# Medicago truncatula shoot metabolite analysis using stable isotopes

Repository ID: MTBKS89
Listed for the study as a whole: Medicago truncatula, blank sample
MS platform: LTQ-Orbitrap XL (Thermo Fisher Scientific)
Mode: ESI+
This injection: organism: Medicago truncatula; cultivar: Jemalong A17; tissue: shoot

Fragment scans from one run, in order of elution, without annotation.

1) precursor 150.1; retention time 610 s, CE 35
{"peaks": [[133.0,50],[132.1,100],[122.1,2],[108.1,14],[107.0,41],[106.1,2],[104.1,4],[103.0,4],[102.0,2],[91.0,21],[90.0,66],[89.0,20],[60.9,9],[60.0,2]]}

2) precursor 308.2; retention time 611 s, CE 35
{"peaks": [[290.2,8],[272.3,2],[215.2,2],[184.2,2],[159.2,1],[158.1,16],[141.2,2],[140.1,100],[122.1,33]]}

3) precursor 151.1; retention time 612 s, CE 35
{"peaks": [[134.0,100],[133.1,87],[123.0,2],[110.1,4],[109.1,4],[108.0,35],[107.1,2],[105.1,26],[104.0,11],[102.0,3],[91.0,52],[90.0,18],[89.0,5],[61.0,7]]}

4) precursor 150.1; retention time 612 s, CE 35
{"peaks": [[133.1,100],[132.1,80],[122.0,3],[115.1,3],[108.0,12],[107.0,33],[104.1,24],[103.0,4],[102.2,3],[91.1,22],[90.0,61],[89.0,16],[88.2,2],[61.0,7]]}

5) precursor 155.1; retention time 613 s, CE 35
{"peaks": [[139.1,3],[138.0,100],[137.0,73],[109.0,2],[108.1,40],[107.0,21],[106.2,3],[59.0,2]]}

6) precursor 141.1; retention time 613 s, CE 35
{"peaks": [[132.4,10],[129.1,11],[124.2,19],[123.1,100],[121.3,10],[112.8,33],[103.5,11],[102.1,16],[99.1,11],[98.2,18],[96.9,14],[95.0,11],[89.1,11],[81.2,12]]}

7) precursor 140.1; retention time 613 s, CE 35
{"peaks": [[140.2,67],[130.9,23],[123.1,9],[122.1,100],[116.1,20],[113.2,11],[112.2,23],[111.1,33],[98.9,15],[96.1,10],[93.0,51],[88.9,9],[75.1,19],[65.1,18]]}

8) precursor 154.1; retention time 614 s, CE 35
{"peaks": [[136.9,100],[108.0,7],[107.0,27],[105.1,1]]}

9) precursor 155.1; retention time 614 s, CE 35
{"peaks": [[139.1,4],[138.1,100],[137.1,74],[136.0,5],[113.1,1],[110.1,1],[109.1,2],[108.0,40],[107.1,21],[106.0,2],[59.0,2]]}

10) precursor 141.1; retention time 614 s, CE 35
{"peaks": [[132.3,8],[131.6,8],[129.2,12],[124.1,18],[123.0,100],[113.1,43],[112.1,11],[110.7,10],[109.0,13],[107.7,9],[102.0,10],[98.0,17],[97.0,10],[95.1,15]]}

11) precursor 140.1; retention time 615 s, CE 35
{"peaks": [[140.0,39],[130.6,31],[128.1,10],[123.0,9],[121.9,100],[119.6,11],[112.0,9],[110.9,14],[99.0,11],[96.0,17],[94.0,7],[93.0,28],[75.0,14],[71.9,6]]}

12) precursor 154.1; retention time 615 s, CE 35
{"peaks": [[137.0,100],[136.1,23],[110.1,2],[108.1,7],[107.0,31],[105.0,1]]}

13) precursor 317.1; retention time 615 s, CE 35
{"peaks": [[300.2,4],[299.1,19],[281.2,2],[241.2,8],[240.2,26],[184.1,98],[183.1,100],[182.2,6],[167.1,25],[166.1,28],[159.2,4],[158.3,5],[149.1,3],[148.1,3]]}

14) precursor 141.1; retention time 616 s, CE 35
{"peaks": [[139.5,16],[131.7,16],[130.7,24],[128.2,19],[124.0,24],[123.0,99],[122.1,77],[120.9,16],[114.0,23],[113.0,32],[112.2,22],[97.9,100],[97.1,24],[75.1,22]]}

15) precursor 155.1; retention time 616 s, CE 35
{"peaks": [[143.2,1],[138.1,100],[137.1,9],[127.1,1],[110.8,2],[109.1,2],[108.0,36],[106.1,1],[58.9,1]]}

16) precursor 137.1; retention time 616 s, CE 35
{"peaks": [[120.1,6],[118.9,9],[109.0,3],[108.0,2],[95.1,4],[91.0,4],[90.0,100],[87.9,1],[81.0,3],[63.0,1],[61.9,1]]}

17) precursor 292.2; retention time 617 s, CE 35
{"peaks": [[277.3,4],[275.2,100],[274.5,39],[273.5,5],[263.4,4],[250.2,3],[246.1,5],[191.3,3],[173.2,27],[172.2,5],[158.2,12],[126.1,8],[108.1,4],[107.0,17]]}

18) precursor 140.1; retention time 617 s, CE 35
{"peaks": [[140.1,18],[131.2,9],[130.5,37],[128.3,21],[124.8,12],[123.1,13],[122.1,100],[119.3,23],[116.0,22],[112.1,22],[98.9,15],[95.9,24],[92.9,14],[75.0,13]]}

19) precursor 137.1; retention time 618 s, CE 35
{"peaks": [[123.8,2],[120.1,9],[119.0,19],[117.9,8],[109.0,5],[108.0,3],[107.0,2],[95.0,6],[91.0,9],[90.0,100],[89.0,28],[88.2,2],[81.1,6],[76.1,2]]}

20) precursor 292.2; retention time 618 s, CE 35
{"peaks": [[277.2,1],[274.9,100],[273.4,2],[263.6,2],[250.1,2],[245.8,2],[231.2,1],[191.2,1],[173.2,16],[172.4,4],[158.1,7],[126.1,4],[108.0,1],[107.0,11]]}

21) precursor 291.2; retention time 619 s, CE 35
{"peaks": [[276.3,1],[275.2,2],[273.9,100],[272.6,4],[255.2,1],[245.2,2],[190.3,2],[172.1,29],[171.2,1],[159.1,1],[158.1,2],[157.1,5],[125.1,2],[107.1,13]]}

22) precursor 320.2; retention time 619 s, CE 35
{"peaks": [[314.3,10],[311.2,11],[305.4,11],[303.2,17],[302.1,51],[291.2,11],[290.2,11],[279.1,10],[278.3,11],[275.0,100],[274.1,34],[264.3,11],[186.0,15],[107.1,100]]}

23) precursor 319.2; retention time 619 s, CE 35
{"peaks": [[304.3,8],[302.1,22],[301.1,79],[299.1,10],[291.3,17],[276.2,9],[275.2,10],[274.1,100],[273.3,52],[272.0,11],[256.1,17],[186.2,15],[185.1,16],[107.0,96]]}

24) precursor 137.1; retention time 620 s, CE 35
{"peaks": [[119.9,9],[119.0,23],[118.0,9],[117.1,2],[115.2,2],[110.1,2],[109.1,4],[108.1,3],[95.1,6],[91.1,8],[90.0,100],[89.0,31],[81.0,5],[76.0,2]]}

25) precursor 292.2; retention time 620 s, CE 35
{"peaks": [[277.3,4],[275.1,100],[274.5,39],[264.3,3],[263.3,3],[250.2,3],[247.1,2],[246.0,5],[229.3,3],[173.2,22],[172.1,4],[158.2,10],[126.2,3],[107.0,16]]}

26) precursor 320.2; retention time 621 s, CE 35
{"peaks": [[303.1,16],[302.2,47],[301.4,9],[292.3,11],[291.3,9],[279.1,9],[276.1,10],[275.1,87],[274.4,24],[273.7,14],[264.1,12],[248.2,10],[207.1,10],[107.1,100]]}

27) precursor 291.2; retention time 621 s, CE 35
{"peaks": [[275.5,1],[274.0,100],[273.2,17],[263.1,2],[246.5,2],[245.3,2],[244.6,1],[190.3,2],[172.2,26],[171.4,3],[158.2,1],[157.1,7],[125.2,1],[107.0,12]]}

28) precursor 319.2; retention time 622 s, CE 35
{"peaks": [[310.0,9],[302.2,15],[301.1,59],[299.1,12],[291.4,8],[290.1,9],[289.4,13],[274.1,98],[273.2,36],[272.0,7],[256.1,8],[186.1,12],[185.3,10],[107.0,100]]}

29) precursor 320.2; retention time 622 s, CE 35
{"peaks": [[318.7,13],[310.2,10],[304.2,8],[303.2,34],[302.1,36],[301.2,28],[299.0,12],[279.2,15],[275.1,73],[274.1,62],[273.5,20],[272.5,10],[108.1,7],[107.0,100]]}

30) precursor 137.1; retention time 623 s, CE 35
{"peaks": [[120.0,6],[118.9,8],[109.0,2],[108.0,1],[95.0,5],[91.0,3],[90.0,100],[81.1,3]]}

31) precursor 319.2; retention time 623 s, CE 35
{"peaks": [[310.3,6],[304.5,6],[302.1,8],[301.2,31],[300.6,12],[299.2,8],[291.2,12],[289.3,7],[276.3,6],[274.1,72],[273.2,24],[191.4,6],[185.1,8],[107.1,100]]}

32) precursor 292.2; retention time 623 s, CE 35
{"peaks": [[277.3,2],[276.3,1],[275.1,100],[274.3,21],[263.2,2],[250.2,3],[247.2,2],[246.0,3],[228.9,2],[191.1,2],[173.1,16],[172.2,2],[158.2,4],[107.0,13]]}

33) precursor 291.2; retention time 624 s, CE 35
{"peaks": [[276.3,2],[275.2,2],[274.1,100],[273.4,37],[263.1,2],[249.2,1],[246.3,2],[245.1,4],[172.2,24],[171.3,4],[157.2,8],[135.1,1],[125.1,2],[107.1,17]]}

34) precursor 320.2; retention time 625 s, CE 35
{"peaks": [[318.5,12],[303.0,25],[302.1,22],[301.2,34],[299.3,8],[292.2,8],[279.1,8],[278.2,10],[276.2,9],[275.1,63],[274.2,74],[273.3,27],[257.1,14],[107.0,100]]}

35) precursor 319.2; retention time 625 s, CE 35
{"peaks": [[310.3,9],[302.2,13],[301.3,44],[300.4,12],[299.2,14],[289.5,8],[275.3,8],[274.2,98],[273.3,31],[269.4,11],[263.3,12],[256.2,6],[185.2,7],[107.1,100]]}

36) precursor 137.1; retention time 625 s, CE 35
{"peaks": [[119.9,6],[119.0,9],[109.0,3],[95.1,4],[91.0,3],[90.0,100],[81.0,3]]}

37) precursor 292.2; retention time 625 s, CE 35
{"peaks": [[277.3,4],[275.2,100],[274.3,25],[264.2,2],[263.4,3],[250.2,3],[249.3,1],[246.1,3],[236.3,2],[209.2,2],[173.2,17],[172.1,3],[158.1,5],[107.1,13]]}

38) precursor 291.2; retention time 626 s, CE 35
{"peaks": [[276.2,2],[274.2,100],[273.5,36],[272.7,5],[263.0,2],[249.2,3],[247.3,2],[245.1,4],[241.3,2],[172.2,26],[171.3,2],[157.1,7],[125.0,2],[107.1,16]]}

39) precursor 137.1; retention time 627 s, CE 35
{"peaks": [[120.1,7],[118.9,8],[109.1,2],[108.1,1],[95.0,6],[91.1,3],[90.0,100],[81.1,4]]}

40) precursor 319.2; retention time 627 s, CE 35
{"peaks": [[310.0,8],[302.2,16],[301.0,63],[299.2,9],[290.1,11],[283.3,9],[275.2,8],[274.1,80],[273.3,43],[269.3,8],[262.5,8],[256.2,7],[236.2,7],[107.1,100]]}

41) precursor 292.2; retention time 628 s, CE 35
{"peaks": [[292.4,1],[277.3,3],[275.0,100],[274.4,27],[263.5,2],[250.3,1],[249.5,2],[248.1,2],[246.0,3],[229.0,2],[202.2,1],[173.1,13],[158.2,4],[107.0,17]]}

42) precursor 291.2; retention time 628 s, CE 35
{"peaks": [[275.3,2],[274.1,100],[273.4,24],[272.6,4],[263.2,2],[255.2,1],[250.1,1],[249.4,1],[245.1,3],[241.3,2],[231.2,2],[172.2,22],[157.2,5],[107.1,14]]}

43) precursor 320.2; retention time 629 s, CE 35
{"peaks": [[303.2,27],[302.3,24],[301.1,21],[299.3,9],[279.1,17],[275.1,78],[274.1,79],[273.4,15],[272.1,9],[258.0,8],[257.0,13],[235.4,9],[152.2,9],[107.1,100]]}

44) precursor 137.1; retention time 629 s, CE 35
{"peaks": [[119.9,7],[118.9,9],[116.3,1],[109.0,2],[95.1,5],[91.0,4],[90.0,100],[81.0,3]]}

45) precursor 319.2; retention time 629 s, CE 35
{"peaks": [[303.2,12],[302.2,15],[301.1,64],[299.3,8],[289.4,6],[283.2,7],[277.4,8],[274.1,81],[273.2,34],[272.1,7],[269.5,6],[263.5,7],[256.2,9],[107.1,100]]}

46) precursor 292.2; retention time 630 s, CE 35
{"peaks": [[292.1,2],[277.3,4],[275.1,100],[274.4,28],[264.3,2],[263.4,2],[262.1,2],[251.1,2],[245.8,3],[236.1,2],[173.2,13],[172.1,2],[158.1,3],[107.1,15]]}

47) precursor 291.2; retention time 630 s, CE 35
{"peaks": [[275.2,3],[274.0,100],[273.2,21],[262.8,2],[255.3,3],[250.1,2],[249.2,2],[246.2,2],[245.1,2],[231.5,2],[172.2,21],[171.3,1],[157.2,5],[107.1,14]]}

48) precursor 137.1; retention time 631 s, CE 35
{"peaks": [[128.9,2],[120.1,10],[119.0,20],[118.0,7],[116.9,3],[115.6,2],[110.1,2],[109.0,3],[108.0,2],[95.1,4],[91.1,5],[90.0,100],[89.0,29],[81.1,7]]}

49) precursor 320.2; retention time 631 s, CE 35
{"peaks": [[312.5,7],[305.3,13],[303.1,10],[302.1,37],[301.2,9],[291.5,11],[290.3,6],[276.2,12],[275.1,97],[274.3,55],[263.2,7],[257.2,14],[151.2,6],[107.1,100]]}

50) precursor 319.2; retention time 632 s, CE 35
{"peaks": [[302.2,19],[301.0,68],[299.1,16],[291.3,12],[290.2,14],[276.3,9],[275.3,7],[274.1,92],[273.3,46],[269.2,10],[259.1,8],[256.3,13],[227.1,9],[107.1,100]]}

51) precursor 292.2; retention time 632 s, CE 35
{"peaks": [[292.4,3],[277.4,4],[275.1,100],[274.3,21],[273.5,3],[264.2,2],[263.3,3],[250.2,3],[246.1,5],[239.3,2],[231.3,2],[173.1,15],[158.1,3],[107.1,15]]}

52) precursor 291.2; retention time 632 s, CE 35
{"peaks": [[282.0,2],[276.3,2],[274.0,100],[273.4,28],[272.7,5],[256.0,2],[246.2,2],[245.0,3],[241.0,1],[231.2,2],[172.2,17],[157.1,7],[125.0,2],[107.1,16]]}

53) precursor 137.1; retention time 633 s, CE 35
{"peaks": [[125.1,1],[120.0,7],[118.9,9],[109.1,2],[95.0,5],[91.1,2],[90.0,100],[81.1,3]]}

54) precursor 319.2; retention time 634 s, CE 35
{"peaks": [[302.2,8],[301.2,66],[299.2,10],[290.5,10],[289.4,10],[275.2,10],[274.1,95],[273.4,46],[272.3,16],[271.3,7],[269.2,7],[256.2,12],[220.1,8],[107.0,100]]}

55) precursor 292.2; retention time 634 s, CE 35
{"peaks": [[277.3,5],[275.0,100],[274.4,45],[264.1,2],[263.3,2],[262.4,3],[250.3,3],[246.0,3],[239.3,2],[236.3,3],[228.9,2],[173.1,19],[158.1,4],[107.0,19]]}

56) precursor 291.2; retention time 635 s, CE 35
{"peaks": [[275.2,2],[274.0,100],[273.1,21],[270.3,2],[263.3,2],[262.3,2],[255.3,2],[249.4,5],[245.1,3],[227.9,2],[199.2,2],[172.1,21],[157.1,5],[107.0,13]]}

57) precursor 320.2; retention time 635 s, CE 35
{"peaks": [[318.6,9],[303.1,32],[302.2,31],[301.1,27],[290.3,8],[279.0,13],[277.6,8],[276.2,12],[275.1,72],[274.2,51],[273.6,31],[270.9,8],[257.1,13],[107.0,100]]}

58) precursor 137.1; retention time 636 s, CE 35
{"peaks": [[127.8,1],[120.0,7],[118.9,9],[116.3,1],[109.1,2],[95.0,4],[91.0,3],[90.0,100],[81.1,3]]}

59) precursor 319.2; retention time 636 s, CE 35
{"peaks": [[319.1,9],[310.2,8],[303.3,9],[302.1,20],[301.0,53],[299.2,10],[275.1,7],[274.2,69],[273.4,41],[272.1,7],[269.2,16],[257.1,8],[213.2,8],[107.1,100]]}

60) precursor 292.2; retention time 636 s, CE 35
{"peaks": [[292.3,2],[277.4,3],[275.0,100],[274.2,31],[264.2,2],[263.3,2],[250.3,3],[249.3,3],[247.2,3],[246.0,4],[191.2,3],[173.3,13],[158.1,3],[107.0,14]]}

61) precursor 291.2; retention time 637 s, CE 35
{"peaks": [[290.8,3],[282.1,2],[277.3,3],[276.4,2],[275.2,2],[274.1,100],[273.4,48],[263.3,3],[249.3,3],[245.1,6],[231.1,3],[172.1,22],[157.2,5],[107.1,21]]}

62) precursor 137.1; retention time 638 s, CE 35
{"peaks": [[127.9,2],[120.1,6],[118.9,7],[109.0,2],[95.0,5],[91.1,3],[90.0,100],[81.1,3]]}

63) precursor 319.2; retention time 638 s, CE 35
{"peaks": [[309.1,6],[304.7,9],[301.2,50],[300.5,11],[299.3,9],[291.1,15],[289.9,30],[275.2,8],[274.1,100],[273.3,30],[269.2,6],[256.0,11],[201.4,6],[107.1,97]]}

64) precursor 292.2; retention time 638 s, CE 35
{"peaks": [[277.4,4],[275.1,100],[274.4,34],[264.3,3],[251.1,3],[250.2,3],[247.1,4],[245.8,3],[236.3,3],[228.9,4],[222.2,3],[173.2,12],[158.1,5],[107.1,14]]}

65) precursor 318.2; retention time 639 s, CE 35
{"peaks": [[308.9,7],[303.4,8],[301.2,6],[300.2,35],[299.4,10],[290.1,6],[273.1,52],[272.3,38],[271.2,12],[255.1,100],[241.0,9],[213.1,7],[184.1,27],[107.0,45]]}

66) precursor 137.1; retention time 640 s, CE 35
{"peaks": [[127.8,2],[120.0,7],[119.0,7],[113.6,1],[109.0,2],[95.1,5],[91.0,3],[90.0,100],[81.1,3]]}

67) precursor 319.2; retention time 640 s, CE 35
{"peaks": [[305.2,5],[304.2,9],[302.1,6],[301.1,43],[299.2,7],[290.0,6],[276.3,5],[274.1,100],[273.3,34],[272.2,8],[269.4,5],[261.4,5],[256.1,9],[107.1,80]]}

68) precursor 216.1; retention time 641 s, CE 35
{"peaks": [[198.9,100],[193.2,2],[192.5,5],[183.4,2],[181.1,8],[170.0,2]]}

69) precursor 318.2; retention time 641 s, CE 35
{"peaks": [[318.1,16],[303.4,11],[300.4,48],[299.7,31],[298.1,12],[288.9,25],[275.5,9],[273.1,66],[272.2,15],[271.1,14],[262.3,12],[255.1,100],[184.1,27],[107.0,55]]}

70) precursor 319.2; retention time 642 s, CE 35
{"peaks": [[304.4,9],[302.2,11],[301.0,76],[291.2,7],[290.3,15],[289.4,12],[283.2,9],[277.3,7],[274.2,100],[273.3,44],[272.0,15],[269.2,9],[256.2,15],[107.1,90]]}

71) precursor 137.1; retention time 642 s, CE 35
{"peaks": [[127.8,2],[120.0,4],[119.0,6],[109.0,2],[95.1,4],[91.1,2],[90.0,100],[81.1,3]]}

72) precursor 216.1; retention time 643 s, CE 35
{"peaks": [[206.8,1],[199.0,100],[193.2,2],[192.4,5],[183.5,1],[181.0,8],[170.1,2]]}

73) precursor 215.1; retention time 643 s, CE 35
{"peaks": [[197.9,100],[192.3,3],[191.4,2],[180.0,9],[169.0,2]]}

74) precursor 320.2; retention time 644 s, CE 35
{"peaks": [[318.4,9],[303.1,26],[302.0,26],[301.1,26],[291.0,13],[289.9,20],[279.0,12],[276.2,9],[275.0,80],[274.1,70],[273.3,22],[257.0,12],[255.4,10],[107.1,100]]}

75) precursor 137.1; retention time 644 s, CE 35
{"peaks": [[136.8,1],[127.8,3],[120.0,6],[118.9,8],[110.0,1],[109.0,3],[95.0,5],[91.0,3],[90.0,100],[81.1,4]]}

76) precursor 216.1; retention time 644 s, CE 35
{"peaks": [[199.0,100],[192.7,5],[192.0,2],[183.4,2],[181.1,9],[169.9,2]]}

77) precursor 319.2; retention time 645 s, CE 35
{"peaks": [[304.5,7],[302.0,11],[301.0,50],[299.2,9],[290.2,16],[289.6,10],[277.1,7],[275.2,7],[274.1,100],[273.3,38],[271.9,8],[256.0,7],[229.3,7],[107.0,90]]}

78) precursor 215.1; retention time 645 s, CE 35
{"peaks": [[197.9,100],[192.0,1],[191.4,2],[180.0,6],[169.2,2]]}

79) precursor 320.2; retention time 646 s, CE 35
{"peaks": [[319.9,8],[303.1,25],[302.1,19],[301.2,27],[290.1,11],[279.2,10],[276.1,14],[275.1,72],[274.1,82],[273.2,15],[272.1,9],[259.2,11],[256.2,9],[107.0,100]]}

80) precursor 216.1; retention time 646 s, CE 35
{"peaks": [[198.9,100],[193.2,2],[192.4,5],[183.4,2],[181.0,9],[170.0,2]]}

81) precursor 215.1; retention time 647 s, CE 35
{"peaks": [[198.0,100],[192.2,2],[191.4,2],[180.1,8],[169.2,2]]}

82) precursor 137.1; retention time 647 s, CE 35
{"peaks": [[136.7,1],[127.8,2],[122.7,1],[120.1,7],[118.9,5],[113.8,1],[109.1,2],[95.1,4],[91.1,3],[90.0,100],[81.1,4]]}

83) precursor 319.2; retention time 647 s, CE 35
{"peaks": [[319.4,11],[310.2,12],[302.3,13],[301.0,74],[299.0,16],[291.0,9],[289.8,20],[276.3,8],[274.1,94],[273.0,32],[272.0,14],[269.4,8],[213.2,12],[107.1,100]]}

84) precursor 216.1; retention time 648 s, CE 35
{"peaks": [[199.9,2],[199.0,96],[198.0,100],[193.4,5],[192.5,3],[191.6,2],[184.7,1],[183.8,1],[181.0,10],[180.0,9],[171.1,4],[170.1,2],[169.1,2],[168.0,3]]}

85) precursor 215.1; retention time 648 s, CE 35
{"peaks": [[197.9,100],[192.1,2],[191.4,1],[179.9,8],[169.2,2]]}

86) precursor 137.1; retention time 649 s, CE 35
{"peaks": [[137.0,1],[127.8,4],[120.1,6],[118.9,7],[109.0,3],[95.1,5],[91.0,3],[90.0,100],[81.1,3]]}

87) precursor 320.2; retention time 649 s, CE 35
{"peaks": [[320.6,13],[305.3,11],[303.1,19],[302.2,50],[301.5,16],[291.2,9],[284.2,9],[277.5,9],[275.2,91],[274.5,80],[263.3,9],[257.2,17],[211.9,9],[107.0,100]]}

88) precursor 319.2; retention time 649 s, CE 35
{"peaks": [[319.2,13],[302.2,11],[301.1,68],[298.9,10],[291.1,14],[289.8,25],[277.3,10],[275.4,17],[274.1,85],[273.4,57],[272.0,10],[256.2,11],[230.3,12],[107.0,100]]}

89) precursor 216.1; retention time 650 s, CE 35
{"peaks": [[198.9,100],[198.0,100],[193.7,4],[192.8,4],[191.8,2],[184.2,2],[183.4,1],[181.1,10],[180.1,9],[171.1,4],[170.1,2],[169.1,4],[168.0,4],[167.0,2]]}

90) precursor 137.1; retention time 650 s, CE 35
{"peaks": [[128.1,2],[127.5,1],[125.2,1],[120.0,7],[118.9,6],[109.1,3],[95.0,5],[91.0,3],[90.0,100],[81.0,4]]}

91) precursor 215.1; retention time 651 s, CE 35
{"peaks": [[197.9,100],[191.8,2],[187.1,1],[179.9,8],[169.0,2]]}
